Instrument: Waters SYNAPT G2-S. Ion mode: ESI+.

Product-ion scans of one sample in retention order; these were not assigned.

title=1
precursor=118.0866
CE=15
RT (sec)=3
#m/z, Intensität
118.0893, 35.40
118.0844, 92.53
110.9826, 26.32
110.9081, 100.00
108.0439, 19.30
102.0135, 34.20
//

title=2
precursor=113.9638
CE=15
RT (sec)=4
#m/z, Intensität
113.9640, 100.00
105.4438, 68.41
//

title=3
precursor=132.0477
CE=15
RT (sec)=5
#m/z, Intensität
132.0484, 100.00
119.0483, 12.13
//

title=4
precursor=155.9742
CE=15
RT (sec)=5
#m/z, Intensität
151.0208, 37.50
143.0707, 72.90
142.0672, 54.15
120.9560, 33.33
120.9109, 54.15
116.9789, 52.10
115.0525, 72.90
114.9486, 100.00
111.0704, 29.17
//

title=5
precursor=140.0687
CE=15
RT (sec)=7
#m/z, Intensität
125.8314, 42.55
121.0083, 51.07
105.0380, 100.00
102.0140, 31.91
//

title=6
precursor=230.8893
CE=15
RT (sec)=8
#m/z, Intensität
214.9438, 55.42
198.9284, 65.04
194.9747, 91.06
192.0255, 100.00
174.9838, 63.87
173.9300, 55.42
172.9326, 85.64
172.8584, 48.19
170.9135, 97.56
163.0184, 51.81
152.9046, 70.85
151.9080, 96.39
140.9156, 80.71
133.8968, 69.87
132.9084, 54.15
132.9011, 94.09
131.9097, 47.00
130.9071, 57.81
116.9424, 95.17
114.9071, 61.43
109.0282, 51.81
107.0491, 47.00
//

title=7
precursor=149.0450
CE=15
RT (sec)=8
#m/z, Intensität
134.0130, 81.25
133.0165, 100.00
132.0383, 45.31
131.0636, 26.56
121.9779, 46.70
115.0017, 64.06
113.0559, 81.25
//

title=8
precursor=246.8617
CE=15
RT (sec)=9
#m/z, Intensität
208.9123, 19.76
206.9183, 16.13
200.9373, 17.16
198.9323, 21.58
190.1645, 15.34
189.9086, 18.20
188.9909, 13.78
188.9060, 100.00
188.9009, 22.95
186.9524, 18.98
180.9224, 19.24
179.9402, 22.62
166.9104, 26.00
160.9103, 55.22
144.9161, 93.70
143.9214, 17.16
142.9601, 32.25
142.9204, 21.33
140.9148, 17.69
133.0505, 31.98
126.9017, 14.04
100.9273, 17.94
//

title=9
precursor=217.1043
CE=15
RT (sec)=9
#m/z, Intensität
200.9245, 25.34
180.9831, 41.55
180.9331, 26.34
172.0977, 37.50
160.9131, 49.66
156.9475, 35.47
148.0888, 39.53
140.9507, 24.33
139.0285, 30.40
137.0694, 36.50
137.0469, 26.34
134.8934, 39.53
132.9154, 39.45
128.9097, 36.50
128.0613, 48.66
124.9405, 28.37
122.9472, 36.50
120.0832, 32.42
118.9192, 41.77
116.9221, 100.00
115.1086, 26.34
114.9648, 63.87
//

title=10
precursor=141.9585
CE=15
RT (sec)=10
#m/z, Intensität
136.9046, 35.45
130.0367, 18.98
126.0712, 55.71
117.0422, 24.05
115.0488, 25.32
107.8998, 43.04
105.0693, 54.35
103.9531, 68.36
102.9972, 20.25
102.0109, 100.00
100.9194, 27.86
//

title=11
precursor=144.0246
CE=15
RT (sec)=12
#m/z, Intensität
130.0305, 100.00
126.0227, 27.12
122.0188, 25.46
121.0076, 22.73
105.9561, 15.45
104.9909, 30.81
104.0099, 67.92
102.0138, 82.71
//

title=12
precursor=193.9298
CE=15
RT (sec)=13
#m/z, Intensität
176.9573, 22.31
160.9451, 14.01
158.9545, 22.31
156.9739, 23.86
155.9777, 16.09
154.1402, 32.69
154.0170, 19.14
152.9050, 38.26
152.8987, 14.81
138.9610, 38.40
135.0448, 96.09
135.0413, 31.88
135.0121, 20.75
134.9613, 35.79
134.8917, 100.00
132.9609, 22.09
120.9538, 42.55
114.9468, 35.74
114.0929, 19.20
112.9521, 23.35
108.0906, 32.18
107.0461, 62.79
//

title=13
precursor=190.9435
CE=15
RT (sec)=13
#m/z, Intensität
177.1386, 53.32
174.8553, 38.33
173.9317, 47.51
170.9804, 43.33
163.0997, 30.83
151.9139, 39.16
151.0254, 36.67
150.9083, 34.16
139.1246, 25.00
135.0440, 71.34
135.0106, 58.35
134.8883, 35.52
132.9031, 100.00
129.0734, 27.47
124.9649, 38.33
118.0679, 60.84
114.9615, 25.83
114.9468, 21.67
108.0632, 35.01
107.0556, 40.84
107.0497, 57.67
101.9399, 31.67
//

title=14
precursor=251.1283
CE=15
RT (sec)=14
#m/z, Intensität
237.0866, 79.30
214.8287, 47.12
195.9126, 100.00
195.9064, 59.77
194.9090, 48.27
192.0482, 47.12
170.9374, 52.88
161.0607, 66.65
152.9029, 59.77
151.0258, 57.13
149.9071, 59.77
133.0478, 64.36
132.9434, 43.68
132.9043, 63.23
128.8749, 71.24
128.0617, 42.53
126.9164, 47.12
125.9093, 67.82
118.9997, 49.41
117.0204, 43.68
114.9990, 62.06
102.9678, 39.09
//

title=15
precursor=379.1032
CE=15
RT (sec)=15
#m/z, Intensität
364.7917, 91.50
346.0865, 54.25
345.9099, 57.47
328.8644, 64.89
322.8419, 62.74
320.7943, 61.72
316.8169, 51.07
304.8264, 45.75
296.0960, 47.88
275.8405, 60.64
266.8041, 76.61
260.8416, 45.75
252.9101, 52.15
231.0447, 78.96
197.2498, 100.00
186.8806, 48.93
179.0506, 71.29
171.2014, 73.39
164.0734, 65.97
156.1371, 45.75
128.9568, 52.15
118.0641, 57.47
//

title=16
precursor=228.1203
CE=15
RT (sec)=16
#m/z, Intensität
195.9614, 20.18
192.9799, 100.00
189.1298, 20.18
188.9817, 23.85
188.1205, 28.42
185.0931, 26.61
174.1220, 36.69
174.0989, 23.85
171.0927, 28.44
170.9698, 30.27
166.9482, 30.27
163.0295, 23.85
156.0668, 44.95
149.9079, 44.95
141.0472, 40.36
140.9599, 28.44
135.0990, 23.85
128.9223, 28.44
120.9527, 36.69
120.0505, 46.78
114.9191, 44.95
106.0674, 51.37
//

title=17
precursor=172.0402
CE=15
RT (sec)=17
#m/z, Intensität
157.0451, 30.22
155.9775, 25.17
154.0252, 40.28
144.0790, 37.28
138.9630, 28.20
134.9416, 30.22
132.9594, 34.25
132.0638, 40.28
131.9281, 46.34
131.0852, 39.28
130.9924, 27.20
130.0761, 48.34
118.9192, 27.20
117.0670, 35.25
115.9488, 45.34
114.9486, 100.00
114.9454, 80.22
113.0753, 25.17
113.0631, 29.22
111.9855, 33.03
106.9600, 30.22
105.0693, 27.15
//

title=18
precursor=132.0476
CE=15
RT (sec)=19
#m/z, Intensität
132.0492, 100.00
124.0772, 5.13
123.0281, 5.62
112.9695, 3.91
107.0473, 4.15
103.0204, 10.75
//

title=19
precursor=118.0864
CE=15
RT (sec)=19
#m/z, Intensität
118.0856, 100.00
103.0544, 22.91
//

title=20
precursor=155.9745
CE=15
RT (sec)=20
#m/z, Intensität
132.9604, 24.61
116.9747, 100.00
114.9498, 72.31
114.9445, 41.54
109.0752, 23.08
//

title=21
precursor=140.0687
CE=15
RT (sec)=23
#m/z, Intensität
140.0666, 35.69
138.0777, 76.76
132.4518, 64.26
131.2435, 71.39
130.6201, 29.57
128.6332, 67.82
120.7556, 33.91
118.6622, 37.48
106.7937, 26.78
103.2824, 37.48
101.2711, 100.00
//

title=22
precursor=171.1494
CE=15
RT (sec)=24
#m/z, Intensität
159.0933, 24.63
155.0602, 100.00
154.0229, 23.19
153.0048, 27.54
141.0649, 31.88
140.0503, 52.20
138.9596, 31.88
136.9305, 20.29
134.9953, 21.74
133.0177, 20.29
132.9034, 27.54
130.9669, 78.27
127.0724, 44.92
127.0528, 37.28
120.9561, 39.14
116.9974, 28.98
114.9453, 24.63
113.9648, 27.54
110.9519, 46.39
//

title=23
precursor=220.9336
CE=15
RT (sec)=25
#m/z, Intensität
207.0326, 36.30
205.0753, 27.00
203.0679, 39.09
195.7718, 26.07
192.0951, 37.23
191.1897, 37.23
191.0058, 100.00
190.9967, 23.73
188.9016, 23.27
181.9783, 50.24
180.9709, 26.15
180.0842, 23.27
178.9717, 32.57
165.1222, 30.71
162.9442, 88.43
144.9274, 25.12
142.0846, 23.27
134.9796, 42.75
133.0668, 44.68
120.9565, 43.75
120.0471, 25.78
116.9709, 23.89
//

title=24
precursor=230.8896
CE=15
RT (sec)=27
#m/z, Intensität
214.0956, 96.73
201.8749, 84.77
198.9324, 55.42
194.9561, 48.90
192.0807, 41.31
192.0527, 41.31
190.9473, 40.21
189.1395, 36.96
188.9788, 32.62
179.0832, 50.00
176.9002, 39.14
172.9329, 31.52
169.0689, 68.46
165.9922, 38.04
148.9112, 39.14
145.0544, 57.62
135.0813, 59.77
132.9042, 100.00
128.9429, 75.00
109.0042, 86.96
102.0512, 40.21
100.0518, 32.62
//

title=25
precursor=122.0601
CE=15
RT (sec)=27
#m/z, Intensität
105.0457, 100.00
//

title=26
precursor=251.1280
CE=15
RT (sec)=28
#m/z, Intensität
217.8142, 35.23
208.9844, 53.32
204.0786, 32.37
194.9691, 38.09
193.0493, 40.94
182.9760, 37.13
169.9264, 50.44
167.9204, 48.56
151.0246, 67.33
150.9134, 100.00
149.0437, 30.47
137.0075, 39.99
135.0630, 31.42
134.8933, 40.94
133.0535, 72.27
133.0497, 60.06
133.0443, 27.64
133.0151, 83.79
132.9039, 49.98
119.0507, 27.61
118.0504, 32.37
115.0007, 39.04
//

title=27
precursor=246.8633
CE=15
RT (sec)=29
#m/z, Intensität
212.9640, 55.18
207.9081, 24.13
206.9574, 43.12
201.0174, 31.84
195.7686, 23.28
188.9057, 100.00
182.9357, 43.12
177.0539, 33.62
173.9143, 46.56
162.9267, 39.65
160.9687, 39.65
158.9549, 28.44
149.9077, 46.56
149.0424, 43.12
144.9159, 40.53
136.0763, 24.13
133.0491, 62.94
130.9125, 49.95
130.8999, 34.47
129.0129, 41.38
128.8752, 30.18
116.9354, 55.18
//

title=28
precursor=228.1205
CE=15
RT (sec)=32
#m/z, Intensität
228.1234, 29.03
200.2421, 44.09
195.0418, 76.37
194.9732, 25.81
194.9592, 24.73
193.9833, 55.08
193.0108, 65.58
192.9776, 100.00
192.0889, 26.88
183.0927, 47.31
178.9568, 34.40
177.9582, 25.81
175.9789, 31.18
158.0762, 25.81
151.0408, 34.40
147.0469, 40.87
132.0602, 53.76
130.0759, 65.58
130.0086, 72.02
127.9545, 34.40
107.9436, 38.72
104.9522, 25.81
//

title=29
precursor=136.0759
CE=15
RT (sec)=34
#m/z, Intensität
119.0595, 64.50
109.0767, 100.00
//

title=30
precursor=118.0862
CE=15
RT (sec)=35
#m/z, Intensität
118.0855, 100.00
110.7427, 28.25
107.7611, 32.20
105.5604, 14.12
101.7531, 10.17
//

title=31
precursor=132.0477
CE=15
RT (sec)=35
#m/z, Intensität
132.0473, 96.34
129.0882, 100.00
115.0545, 68.85
//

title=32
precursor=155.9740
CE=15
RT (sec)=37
#m/z, Intensität
142.0637, 47.73
126.0538, 45.46
116.0609, 59.08
114.0649, 65.92
105.0671, 100.00
//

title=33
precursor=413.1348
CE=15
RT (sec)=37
#m/z, Intensität
389.0903, 52.00
325.2079, 93.99
324.1485, 62.01
312.2929, 66.02
260.9655, 66.02
186.9044, 100.00
//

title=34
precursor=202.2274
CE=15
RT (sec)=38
#m/z, Intensität
198.9906, 9.20
187.0760, 14.11
185.0713, 14.72
184.0186, 12.27
177.1100, 13.50
174.0919, 14.11
165.8008, 100.00
163.8331, 12.27
142.9478, 9.20
137.0672, 11.66
137.0104, 15.33
133.0424, 43.55
133.0143, 50.29
130.9589, 9.20
119.9129, 19.02
116.0647, 19.02
115.0557, 8.59
109.1451, 22.08
105.1061, 8.59
//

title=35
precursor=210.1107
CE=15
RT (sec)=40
#m/z, Intensität
196.1081, 38.72
196.0810, 13.83
196.0393, 16.60
194.0552, 34.11
193.0454, 57.18
175.9260, 100.00
172.9126, 27.61
166.0767, 62.70
166.0218, 20.97
163.0055, 26.73
153.0607, 18.44
152.9080, 16.60
152.0435, 13.83
151.0381, 16.60
134.8874, 57.18
123.9579, 39.65
//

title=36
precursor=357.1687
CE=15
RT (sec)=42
#m/z, Intensität
357.1656, 64.94
329.8395, 25.63
325.8439, 44.43
323.8712, 36.74
321.9116, 29.91
317.0775, 41.02
303.8049, 31.62
300.8887, 100.00
299.1479, 30.76
290.1704, 23.93
283.3029, 30.76
258.1380, 32.47
245.8790, 25.83
227.8641, 47.00
224.8703, 38.45
220.9157, 38.45
207.0065, 23.93
201.0873, 23.07
189.9111, 24.78
179.0357, 47.85
165.9102, 24.78
145.9560, 58.98
//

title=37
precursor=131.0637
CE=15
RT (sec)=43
#m/z, Intensität
131.0655, 100.00
131.0604, 63.82
115.0451, 44.04
105.0692, 53.81
//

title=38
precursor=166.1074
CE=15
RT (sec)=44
#m/z, Intensität
155.0539, 36.57
150.0258, 14.00
149.0477, 14.78
147.1734, 24.90
143.0255, 19.46
136.0279, 23.34
135.0580, 14.78
134.0139, 59.13
133.0136, 42.02
124.1151, 35.79
124.0760, 25.68
119.0595, 17.11
118.0858, 100.00
115.0008, 33.47
108.0562, 21.79
//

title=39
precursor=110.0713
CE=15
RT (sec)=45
#m/z, Intensität
109.0490, 100.00
//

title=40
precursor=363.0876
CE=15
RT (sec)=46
#m/z, Intensität
311.1969, 3.85
146.0638, 100.00
145.0671, 2.00
128.0402, 6.60
102.0452, 2.80
//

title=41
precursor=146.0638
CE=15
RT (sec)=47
#m/z, Intensität
146.0631, 28.98
132.0605, 10.42
132.0426, 6.25
131.0640, 100.00
128.0415, 24.35
121.0307, 4.54
120.0520, 4.54
118.0676, 9.47
105.9551, 3.60
//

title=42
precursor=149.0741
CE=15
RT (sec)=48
#m/z, Intensität
135.0287, 10.28
134.0606, 7.20
133.0594, 19.20
132.1581, 2.80
132.1015, 46.75
132.0701, 3.88
132.0639, 18.92
132.0489, 5.40
131.0641, 100.00
121.0111, 4.80
120.0544, 6.40
116.0050, 6.20
114.0907, 8.80
114.0575, 12.60
113.0543, 8.20
110.0348, 17.41
106.0837, 8.80
105.0342, 3.80
//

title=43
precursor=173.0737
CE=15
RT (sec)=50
#m/z, Intensität
173.0736, 16.25
171.0081, 10.58
162.0971, 7.39
158.9494, 46.53
158.0503, 12.06
157.0670, 8.37
157.0418, 100.00
156.9783, 11.82
155.0629, 8.12
155.0012, 7.88
147.0672, 6.89
145.0063, 8.62
144.0823, 8.12
141.0325, 14.28
140.9409, 21.91
139.0317, 20.19
138.0787, 17.72
137.9806, 9.11
136.9738, 24.12
135.0623, 9.11
119.0148, 7.86
106.9607, 9.84
//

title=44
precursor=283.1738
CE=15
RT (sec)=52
#m/z, Intensität
260.0965, 45.46
252.9490, 70.70
250.1540, 58.59
249.0905, 54.54
244.0149, 86.87
229.9968, 42.43
222.9749, 85.89
222.8789, 47.49
198.9310, 78.03
182.9632, 65.67
181.9764, 49.51
180.9763, 62.65
180.9406, 51.51
180.0118, 56.59
179.0445, 52.78
177.1034, 100.00
175.7848, 57.57
153.0912, 89.89
153.0155, 78.81
133.1045, 62.65
125.0746, 65.67
120.9516, 52.54
//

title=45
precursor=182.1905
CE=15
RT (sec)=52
#m/z, Intensität
170.0842, 4.16
165.0644, 4.28
164.0696, 6.11
163.0177, 21.15
156.0250, 3.78
151.0211, 11.49
148.0513, 9.17
145.0406, 5.26
145.0070, 100.00
139.9744, 3.67
138.9659, 4.52
137.0790, 17.48
136.0393, 5.87
135.0913, 5.99
134.9925, 5.75
125.0564, 5.26
122.9502, 5.26
121.0037, 3.91
120.9546, 13.33
120.0806, 3.67
102.9974, 43.77
101.0179, 24.82
//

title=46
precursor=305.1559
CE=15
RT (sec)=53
#m/z, Intensität
305.1573, 100.00
289.0435, 10.75
272.0732, 13.15
262.1267, 12.55
258.9012, 11.76
246.9990, 39.65
245.8929, 10.75
245.8779, 43.24
243.0513, 13.75
227.8721, 18.90
227.8666, 47.39
227.0651, 10.75
209.8564, 22.71
203.0081, 28.30
197.1061, 10.36
183.0451, 15.14
162.0246, 13.75
161.1152, 11.16
161.0859, 18.13
160.9962, 13.55
137.0434, 19.52
107.0521, 10.16
//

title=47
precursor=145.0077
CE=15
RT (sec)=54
#m/z, Intensität
131.0636, 100.00
131.0324, 2.96
129.0708, 4.78
120.0429, 3.21
113.0562, 2.42
113.0522, 2.74
112.0763, 5.03
108.0681, 5.11
107.0838, 3.71
102.0033, 7.01
//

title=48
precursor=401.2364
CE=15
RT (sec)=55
#m/z, Intensität
355.1029, 35.69
339.1080, 40.62
331.6689, 34.16
329.9434, 27.69
318.1069, 28.93
317.7177, 45.53
297.2984, 54.79
275.7602, 34.47
263.9129, 55.08
258.2697, 55.08
241.2471, 32.01
209.2463, 28.00
208.2421, 37.84
205.8005, 39.99
191.0759, 39.16
155.0970, 100.00
139.0730, 98.49
117.0724, 34.16
112.9567, 28.00
103.0757, 26.76
101.0605, 26.15
100.0171, 40.45
//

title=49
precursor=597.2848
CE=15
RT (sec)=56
#m/z, Intensität
597.2852, 100.00
568.0483, 1.09
523.1013, 0.68
469.9336, 0.64
464.5090, 0.78
452.2360, 0.67
451.2274, 1.09
438.2191, 0.70
437.2107, 3.36
435.7468, 0.83
424.2014, 2.32
423.1967, 4.06
410.1876, 0.61
410.1792, 0.89
409.1809, 7.50
400.2736, 0.62
355.2627, 0.59
227.1981, 0.67
212.1000, 1.24
211.0934, 2.16
199.0953, 1.17
197.0775, 1.39
//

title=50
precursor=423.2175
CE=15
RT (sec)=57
#m/z, Intensität
423.2182, 100.00
407.1871, 2.10
406.2707, 2.61
387.1785, 3.31
384.9027, 2.07
370.1530, 1.59
364.2725, 1.40
364.2154, 1.91
350.2288, 2.10
336.1883, 1.72
331.1883, 1.43
325.8428, 1.70
324.3261, 6.76
312.0844, 1.48
271.0762, 1.51
236.0389, 1.86
233.0686, 1.56
217.1961, 1.64
214.0634, 1.48
185.0195, 1.51
141.1139, 1.48
131.0884, 2.04
//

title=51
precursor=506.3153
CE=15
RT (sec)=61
#m/z, Intensität
490.7320, 13.05
490.2920, 47.92
489.2890, 100.00
442.2623, 8.09
434.1272, 17.09
414.0272, 8.70
412.1885, 9.75
331.9749, 51.12
322.1464, 16.35
239.1482, 9.89
233.1381, 11.24
223.1459, 8.54
194.9595, 18.98
177.1131, 22.94
177.1086, 16.04
164.0688, 9.00
161.9044, 8.70
157.8709, 9.14
145.0856, 31.57
136.0842, 9.75
133.0862, 55.18
108.0743, 10.49
//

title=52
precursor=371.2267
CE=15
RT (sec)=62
#m/z, Intensität
356.1050, 27.78
355.1315, 17.55
353.0624, 18.52
342.6853, 21.39
336.1557, 19.43
321.0881, 32.57
305.0410, 18.84
268.2627, 21.07
267.0021, 56.74
236.9094, 19.47
213.2012, 38.31
197.0447, 49.49
195.0287, 80.13
194.9560, 18.20
192.9805, 21.70
191.1238, 22.03
180.0330, 17.24
179.0359, 100.00
137.0063, 21.07
136.0769, 21.07
121.0161, 27.47
118.9976, 55.13
//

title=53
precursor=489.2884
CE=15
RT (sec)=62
#m/z, Intensität
489.2904, 64.70
450.1938, 63.53
440.0281, 55.27
436.0662, 48.24
406.9934, 49.41
406.1116, 60.01
398.1496, 74.12
386.2121, 76.46
328.0392, 58.84
267.0753, 100.00
265.1677, 55.27
247.1773, 49.41
243.1281, 49.41
225.0488, 70.61
214.1830, 51.76
175.0871, 57.67
167.0686, 51.76
161.0849, 62.35
159.9997, 74.12
157.0953, 50.59
146.0903, 75.29
123.0898, 50.59
//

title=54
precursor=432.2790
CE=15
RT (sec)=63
#m/z, Intensität
415.2519, 88.28
406.2256, 23.35
400.9918, 20.40
397.8284, 21.72
371.1769, 20.40
364.4515, 52.29
362.3726, 20.40
357.7256, 27.29
327.2675, 18.42
324.8929, 26.32
315.0878, 35.86
312.8069, 27.29
282.7946, 20.07
278.9359, 19.08
253.8221, 21.06
239.1430, 20.47
209.8582, 100.00
193.0147, 47.36
192.7848, 23.68
170.0571, 18.75
162.8772, 18.09
133.0856, 70.07
//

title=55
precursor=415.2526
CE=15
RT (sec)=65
#m/z, Intensität
399.1348, 55.57
372.2858, 76.90
365.8176, 87.70
329.9615, 63.06
308.2976, 100.00
297.1667, 50.75
267.1125, 87.70
256.1106, 58.44
255.0630, 69.21
250.9817, 49.21
237.9961, 49.21
228.9838, 73.82
227.0185, 84.62
225.0516, 73.82
225.0049, 56.90
207.0597, 59.98
206.1376, 56.90
205.0604, 61.52
191.0966, 52.29
190.1555, 49.21
186.1427, 53.83
152.0708, 61.52
//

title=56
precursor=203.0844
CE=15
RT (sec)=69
#m/z, Intensität
203.0860, 83.11
187.0928, 9.11
187.0516, 7.68
186.1022, 12.78
177.7956, 10.53
168.0642, 6.83
161.0367, 15.93
160.0605, 10.12
159.0575, 100.00
147.0249, 7.97
145.0438, 10.10
144.0316, 12.23
143.0732, 13.37
143.0442, 23.33
141.0477, 53.76
133.0524, 8.53
123.0834, 8.53
121.0226, 10.81
118.0321, 7.97
110.0809, 14.79
103.0537, 16.50
100.0210, 19.63
//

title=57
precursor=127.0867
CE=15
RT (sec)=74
#m/z, Intensität
127.0892, 29.83
127.0850, 33.47
113.0544, 100.00
//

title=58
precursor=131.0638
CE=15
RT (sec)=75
#m/z, Intensität
131.0670, 33.69
131.0626, 100.00
124.9253, 11.68
124.0576, 6.35
121.0814, 7.51
117.9110, 5.47
117.8708, 3.34
117.8390, 5.27
113.0552, 27.17
//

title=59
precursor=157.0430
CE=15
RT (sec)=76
#m/z, Intensität
157.0435, 95.07
155.0294, 17.47
143.0706, 7.08
141.0470, 46.73
141.0283, 10.38
140.0359, 9.91
139.0318, 100.00
139.0263, 17.19
137.9688, 12.74
128.0622, 16.05
115.9945, 7.08
114.0375, 67.04
104.0464, 10.86
103.9997, 8.03
100.0775, 7.55
//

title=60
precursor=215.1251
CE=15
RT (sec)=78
#m/z, Intensität
199.0782, 15.73
199.0542, 72.22
197.0071, 15.73
187.0726, 18.52
186.0306, 39.82
184.0713, 24.07
179.0575, 21.30
173.0725, 49.07
159.0882, 41.67
146.0649, 12.96
136.9069, 13.89
134.0073, 50.93
129.0717, 13.89
120.0839, 35.18
120.0476, 26.86
114.0357, 56.49
108.0698, 38.89
107.0747, 56.49
106.9951, 40.75
105.0724, 43.53
102.0407, 100.00
//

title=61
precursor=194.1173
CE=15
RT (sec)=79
#m/z, Intensität
194.1146, 17.80
180.0460, 21.81
179.2059, 13.79
179.0358, 11.57
178.0603, 12.02
177.0377, 14.69
176.1018, 9.79
162.0583, 7.12
156.0577, 15.58
154.9831, 26.27
153.0667, 13.35
153.0019, 24.23
146.0715, 22.69
138.9620, 9.79
137.9738, 19.58
136.9731, 100.00
135.0430, 27.15
134.9960, 23.40
134.9898, 13.00
120.9543, 29.81
118.9743, 21.81
117.0682, 10.68
//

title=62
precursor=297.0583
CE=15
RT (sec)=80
#m/z, Intensität
289.9916, 68.41
280.8960, 36.84
268.7814, 45.61
260.8912, 100.00
244.8845, 38.60
242.1441, 49.12
241.8687, 59.67
237.9765, 43.85
237.1267, 45.61
235.1091, 52.64
216.8304, 35.08
203.0083, 47.36
194.0679, 36.84
192.0838, 96.48
176.9153, 40.36
174.0947, 29.83
168.1390, 64.89
155.0852, 28.08
154.9866, 75.44
130.0261, 50.63
120.9756, 38.43
113.0603, 26.32
//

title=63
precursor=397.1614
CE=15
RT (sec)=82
#m/z, Intensität
381.0273, 61.28
366.1982, 22.58
364.9235, 35.47
339.8736, 25.81
339.8108, 24.19
324.0291, 40.33
292.2216, 29.03
291.1914, 41.94
272.7566, 38.72
268.8654, 51.61
223.0691, 100.00
180.0783, 24.19
118.0882, 37.08
//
